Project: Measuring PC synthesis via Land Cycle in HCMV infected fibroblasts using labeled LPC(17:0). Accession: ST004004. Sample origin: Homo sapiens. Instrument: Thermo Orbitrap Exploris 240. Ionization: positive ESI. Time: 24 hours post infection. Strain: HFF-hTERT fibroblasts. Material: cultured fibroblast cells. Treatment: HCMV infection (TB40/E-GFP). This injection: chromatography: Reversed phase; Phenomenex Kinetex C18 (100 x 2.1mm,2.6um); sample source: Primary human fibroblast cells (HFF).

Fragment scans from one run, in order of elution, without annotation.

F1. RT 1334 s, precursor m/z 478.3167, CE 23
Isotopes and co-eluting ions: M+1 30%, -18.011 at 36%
strong (>30%): 202.0779
medium (5-30%): 64.6065 72.5384 81.7749 85.8535 89.7235 90.8186 340.1656 470.1088

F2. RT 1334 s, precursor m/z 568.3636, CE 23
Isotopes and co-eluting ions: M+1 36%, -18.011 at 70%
strong (>30%): 202.0775
medium (5-30%): 62.9979 98.0535 107.0996 122.0075 136.8378 176.9591 203.0815 307.3810 392.3497 492.1550

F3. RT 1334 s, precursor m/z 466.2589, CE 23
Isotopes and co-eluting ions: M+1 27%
strong (>30%): 202.0777
medium (5-30%): 58.9353 167.8575 415.4055

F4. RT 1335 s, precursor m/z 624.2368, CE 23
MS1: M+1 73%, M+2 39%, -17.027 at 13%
strong (>30%): 202.0774 223.0344 229.2194 371.7964
medium (5-30%): 80.0036

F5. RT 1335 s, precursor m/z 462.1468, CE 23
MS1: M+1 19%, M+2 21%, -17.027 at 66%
strong (>30%): 202.0777
medium (5-30%): 85.0883 337.2888 340.8160 386.3709

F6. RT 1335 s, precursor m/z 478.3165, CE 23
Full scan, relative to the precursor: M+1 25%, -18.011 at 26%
strong (>30%): 202.0774
medium (5-30%): 54.3962 59.3973 59.7591 67.4328 68.5635 68.7107 129.6567 159.5186 199.3675 251.8987

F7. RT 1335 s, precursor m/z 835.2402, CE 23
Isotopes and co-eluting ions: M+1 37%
strong (>30%): 202.0779 355.0685 356.0709 747.4918 748.4968
medium (5-30%): 106.0643 114.1467 133.9827 206.0420 248.9677 284.7130 321.9842 323.8053

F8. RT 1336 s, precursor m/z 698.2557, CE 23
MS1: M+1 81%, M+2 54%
strong (>30%): 202.0776 295.1021 579.5345 601.5139
medium (5-30%): 81.0691 101.8770 103.9514 132.8724 138.0539 157.9601 170.9159 176.1926 219.0510 370.1205 494.8630 503.7998 672.6150 678.3892

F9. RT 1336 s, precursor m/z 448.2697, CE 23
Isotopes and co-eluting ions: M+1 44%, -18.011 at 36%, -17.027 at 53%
strong (>30%): 88.9777 202.0770
medium (5-30%): 221.8676 438.0673 445.2383

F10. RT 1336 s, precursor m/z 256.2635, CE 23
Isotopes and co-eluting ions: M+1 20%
strong (>30%): 256.2631
weak (<5%): 202.0773

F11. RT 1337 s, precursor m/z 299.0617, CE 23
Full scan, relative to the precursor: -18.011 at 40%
strong (>30%): 202.0774 225.1273 299.0623
medium (5-30%): 76.0980 105.9165 178.9340 204.9140

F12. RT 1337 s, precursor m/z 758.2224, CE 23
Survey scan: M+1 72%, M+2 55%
strong (>30%): 281.0509 299.0616 355.0695 359.0278 415.0362 429.0882 503.1072
medium (5-30%): 149.0451 167.0557 184.0731 202.0775 221.0844 225.0429 239.0952 295.1035 341.0189 758.2216
weak (<5%): 157.8259 171.8083 216.1341 290.7308 308.8671 323.0440 323.0698 369.1197 521.1964 531.4343 565.0652

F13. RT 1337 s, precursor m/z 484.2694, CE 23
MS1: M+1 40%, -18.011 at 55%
strong (>30%): 202.0774 484.2748
medium (5-30%): 134.8221 166.1900 177.1127 183.9311 256.7860 352.6547 412.0958

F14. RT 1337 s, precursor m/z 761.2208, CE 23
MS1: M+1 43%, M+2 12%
strong (>30%): 184.0731
medium (5-30%): 202.0778 299.0623 300.0614 415.0374 504.1096 505.1052
weak (<5%): 107.9669 120.0034 149.0445 151.8167 161.9989 199.1511 220.0098 237.8846 301.2629 302.0620 356.0732 417.0363 418.0341 431.0841 506.1064

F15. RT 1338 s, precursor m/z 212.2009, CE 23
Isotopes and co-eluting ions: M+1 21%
strong (>30%): 202.0778 212.2007
medium (5-30%): 114.0910 130.1714 179.0975 200.2120

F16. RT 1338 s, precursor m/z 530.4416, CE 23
strong (>30%): 202.0771
medium (5-30%): 66.9272 92.1230 164.1405 203.0820 240.8491 318.1054 320.1149 354.0931 453.8799

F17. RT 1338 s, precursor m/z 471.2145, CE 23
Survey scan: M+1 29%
strong (>30%): 202.0777 471.2138
medium (5-30%): 120.9776 140.8421 165.9798 215.2421

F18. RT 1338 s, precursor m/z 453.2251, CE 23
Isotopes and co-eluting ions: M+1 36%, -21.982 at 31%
strong (>30%): 202.0776 453.2245
medium (5-30%): 203.0651 203.0800 283.2389 283.2585 291.0510

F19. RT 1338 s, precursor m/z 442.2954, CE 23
strong (>30%): 202.0772
medium (5-30%): 61.9827 69.9047 76.9257 85.0460 85.9564 92.9751 96.8684 166.8008 247.0329 253.9076 366.1870

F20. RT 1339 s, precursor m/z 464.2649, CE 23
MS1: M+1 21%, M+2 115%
strong (>30%): 202.0778
medium (5-30%): 60.9980 65.9625 82.0800 158.1933 203.2193 306.0000 385.8210

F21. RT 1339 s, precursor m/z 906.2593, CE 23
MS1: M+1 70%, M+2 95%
strong (>30%): 202.0773 355.0706 429.0882
medium (5-30%): 99.0303 104.0058 191.2179 221.0848 788.7501 847.0916

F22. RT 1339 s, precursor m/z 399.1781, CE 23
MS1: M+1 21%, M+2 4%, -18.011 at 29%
strong (>30%): 399.1773
weak (<5%): 57.9555 202.0775

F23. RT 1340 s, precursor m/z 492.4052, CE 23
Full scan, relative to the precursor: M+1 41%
strong (>30%): 202.0776
medium (5-30%): 95.0073 95.9303 137.9495

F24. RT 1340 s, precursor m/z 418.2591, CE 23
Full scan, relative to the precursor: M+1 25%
strong (>30%): 202.0776
medium (5-30%): 59.0178 60.9989 77.9214 90.9101 128.9673 131.1317 174.0285 196.7737 257.9143

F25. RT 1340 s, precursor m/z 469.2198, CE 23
strong (>30%): 202.0776 469.2180
medium (5-30%): 203.0821 367.6787 389.3610

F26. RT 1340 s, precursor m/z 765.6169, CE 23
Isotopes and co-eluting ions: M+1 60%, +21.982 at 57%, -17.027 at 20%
strong (>30%): 184.0733 202.0774
medium (5-30%): 112.1231 152.9149 164.9203 470.5552 502.7658 765.6179

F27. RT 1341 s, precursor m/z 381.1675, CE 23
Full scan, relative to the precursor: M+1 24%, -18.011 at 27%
strong (>30%): 381.1668
medium (5-30%): 202.0775
weak (<5%): 69.0157 89.8735 109.0644 193.8862 203.0843 235.1271 246.1427

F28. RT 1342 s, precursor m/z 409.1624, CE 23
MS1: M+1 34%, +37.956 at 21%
strong (>30%): 202.0775 409.1619
medium (5-30%): 183.0651 296.0799

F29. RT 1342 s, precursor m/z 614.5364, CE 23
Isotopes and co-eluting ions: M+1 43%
strong (>30%): 121.9472 202.0778 203.0815 358.0713
medium (5-30%): 88.9781 126.1403 185.1005 209.1931 232.0897 276.3013 318.0984 387.4460

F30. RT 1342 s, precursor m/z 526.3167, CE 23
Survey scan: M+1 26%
strong (>30%): 56.9934 172.2244 202.0775 304.8432 326.1402 327.2019 408.9023

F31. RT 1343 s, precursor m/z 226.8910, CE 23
strong (>30%): 90.9766 202.0778 226.8915
medium (5-30%): 210.1857 213.2469

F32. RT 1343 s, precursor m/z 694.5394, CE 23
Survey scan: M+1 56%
strong (>30%): 132.9510 202.0777 393.3968
medium (5-30%): 419.1831 458.5182

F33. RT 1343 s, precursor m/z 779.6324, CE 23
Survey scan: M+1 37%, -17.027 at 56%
strong (>30%): 184.0733 202.0777
medium (5-30%): 155.0002 289.3489 517.3370 671.8708

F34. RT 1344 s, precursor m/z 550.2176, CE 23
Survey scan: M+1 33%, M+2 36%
strong (>30%): 202.0779
medium (5-30%): 63.9525 64.8962 167.0806 174.8192 227.9626 275.7248

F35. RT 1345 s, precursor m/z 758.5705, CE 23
strong (>30%): 184.0732 281.0505 299.0615 355.0700 359.0287 415.0363 429.0889 503.1067
medium (5-30%): 149.0450 167.0555 202.0773 221.0845 225.0435 239.0944 295.1034 300.0632 341.0188 356.0709 416.0371 430.0891 504.1088 758.5705
weak (<5%): 80.9478 86.8722 250.0434 317.9228 360.0300 369.1269

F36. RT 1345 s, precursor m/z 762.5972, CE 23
strong (>30%): 184.0732
medium (5-30%): 82.0461 164.9200 185.0770 186.0771 195.9033 196.8599 202.0780 243.1923 260.1594 299.0642 360.0268 379.2176 453.4617 477.3163 505.1081 577.5181 633.7139 711.6287 762.5889

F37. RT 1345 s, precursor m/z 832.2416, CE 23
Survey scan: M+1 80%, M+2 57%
strong (>30%): 202.0777 355.0699
medium (5-30%): 184.0732 281.0504 299.0623 318.0036 359.0279 366.2876 415.0382 429.0895 610.7392 745.4764

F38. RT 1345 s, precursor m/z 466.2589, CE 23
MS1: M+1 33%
strong (>30%): 202.0776
medium (5-30%): 64.9921 133.0171 175.9871 271.3364 287.7330 318.2087 379.4136 408.9544

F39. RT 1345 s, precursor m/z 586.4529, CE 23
strong (>30%): 202.0777
medium (5-30%): 68.0080 79.9980 133.0853 293.9136 321.9375

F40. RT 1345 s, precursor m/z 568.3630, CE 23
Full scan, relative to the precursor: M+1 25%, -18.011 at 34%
strong (>30%): 202.0776
medium (5-30%): 117.0647 164.1727 253.1421 519.5128 528.9751

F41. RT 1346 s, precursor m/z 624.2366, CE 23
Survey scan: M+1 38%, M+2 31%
strong (>30%): 202.0778 295.1031
medium (5-30%): 67.0741 78.0767 151.0850 276.2861 474.1616 479.7796 567.2472

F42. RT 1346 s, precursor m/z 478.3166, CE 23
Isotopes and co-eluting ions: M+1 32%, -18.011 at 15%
strong (>30%): 202.0771
medium (5-30%): 108.0520 118.0955 121.8819 182.2000 194.1293 270.1625 403.0608 468.3267

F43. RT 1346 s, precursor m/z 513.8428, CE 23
strong (>30%): 202.0777
medium (5-30%): 263.9449 280.2948 353.0053 455.1161 481.9445

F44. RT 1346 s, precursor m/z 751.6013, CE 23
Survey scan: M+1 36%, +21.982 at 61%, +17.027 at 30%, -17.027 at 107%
strong (>30%): 184.0732
medium (5-30%): 202.0779 751.6002
weak (<5%): 384.0281 522.6347

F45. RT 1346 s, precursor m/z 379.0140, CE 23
strong (>30%): 202.0781
medium (5-30%): 102.0091 162.0376 310.0475

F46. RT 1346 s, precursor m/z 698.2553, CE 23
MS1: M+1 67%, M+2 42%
strong (>30%): 202.0776 221.0844 227.2006 239.0949 295.1031 369.1215
medium (5-30%): 122.1419 126.1666 241.1582 257.9234 286.9622 510.0525 513.1940 620.3538 666.4894

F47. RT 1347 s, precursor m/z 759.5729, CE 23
strong (>30%): 184.0732 281.0509 299.0612 300.0626 355.0704 356.0710 415.0370 430.0875 504.1091
medium (5-30%): 149.0451 167.0549 202.0781 221.0849 225.0427 239.0951 282.0500 301.0594 357.0693 359.0293 360.0294 369.1183 416.0385 417.0350 429.0881 431.0867 503.1073 505.1065 759.5690

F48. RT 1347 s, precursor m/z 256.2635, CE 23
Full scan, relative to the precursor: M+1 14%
strong (>30%): 256.2632
weak (<5%): 202.0771

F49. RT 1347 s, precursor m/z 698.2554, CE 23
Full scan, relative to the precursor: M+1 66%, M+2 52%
strong (>30%): 202.0774 579.5341 601.5164
medium (5-30%): 145.9410 188.9790 369.1209 370.1212 409.7533 635.9515

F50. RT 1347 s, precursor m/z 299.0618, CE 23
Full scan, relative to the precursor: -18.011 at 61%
strong (>30%): 202.0775 225.1270
medium (5-30%): 51.0203 55.9053 55.9807 90.0729 121.9816 129.8698 152.8647 154.8613 299.0617

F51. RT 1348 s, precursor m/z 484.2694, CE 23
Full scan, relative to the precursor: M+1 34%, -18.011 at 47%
strong (>30%): 202.0775 484.2758
medium (5-30%): 104.8563 227.9907 268.3330 356.6649
